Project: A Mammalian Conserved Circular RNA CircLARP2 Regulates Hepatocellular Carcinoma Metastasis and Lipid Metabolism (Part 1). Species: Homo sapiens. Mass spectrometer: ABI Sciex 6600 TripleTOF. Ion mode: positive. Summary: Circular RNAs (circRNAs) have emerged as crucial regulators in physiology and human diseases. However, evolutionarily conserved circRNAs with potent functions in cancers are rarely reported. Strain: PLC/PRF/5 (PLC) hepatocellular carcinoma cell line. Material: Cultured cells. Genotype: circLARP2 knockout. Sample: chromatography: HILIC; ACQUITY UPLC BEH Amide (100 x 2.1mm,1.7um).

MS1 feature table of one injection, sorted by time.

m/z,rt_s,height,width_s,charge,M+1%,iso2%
1633.340,798,2.5e6,7,1,95,66
839.638,798,1.2e7,7,1,55,23
833.709,798,7.5e6,7,1,59,18
764.593,798,4.5e6,8,1,55,-
891.653,798,3.8e6,10,1,50,-
783.671,798,2.9e6,7,-,-,-
885.636,798,2.7e6,9,1,49,-
872.649,798,2.4e6,10,1,46,-
385.273,798,2.3e6,10,1,41,-
1601.326,798,2.1e6,5,-,-,-
1624.338,799,2.7e6,5,1,95,54
1602.357,800,4.6e6,5,1,104,59
1159.817,801,1.3e7,6,1,82,27
832.620,801,5.6e6,7,1,50,-
1194.855,801,5.3e6,7,1,66,32
827.667,803,1.0e7,13,-,-,-
631.526,803,4.0e6,16,-,-,-
1222.886,804,7.5e6,8,1,66,29
1215.784,804,6.6e6,7,1,66,35
1162.817,804,6.3e6,8,1,65,25
657.542,804,5.3e6,9,-,-,-
1184.799,804,4.4e6,6,1,74,27
658.648,804,2.5e6,8,1,43,-
798.633,804,7.4e6,8,1,47,-
622.612,805,1.5e7,6,1,44,-
644.594,805,5.9e6,6,1,48,-
604.602,805,4.2e6,7,1,46,-
655.565,805,3.3e6,10,1,56,-
782.605,805,2.6e6,8,1,60,-
677.545,806,6.9e6,10,-,-,-
815.634,806,1.9e6,23,-,-,-
956.738,807,7.7e6,9,1,62,24
618.578,807,4.7e6,7,1,46,-
901.673,807,2.3e6,10,1,52,-
596.596,808,1.9e7,7,1,45,9
834.677,808,1.7e7,7,1,52,13
650.643,808,1.4e7,7,1,41,11
812.696,808,1.1e7,7,-,-,-
1181.859,808,8.0e6,8,1,64,23
1174.757,808,7.2e6,8,1,79,32
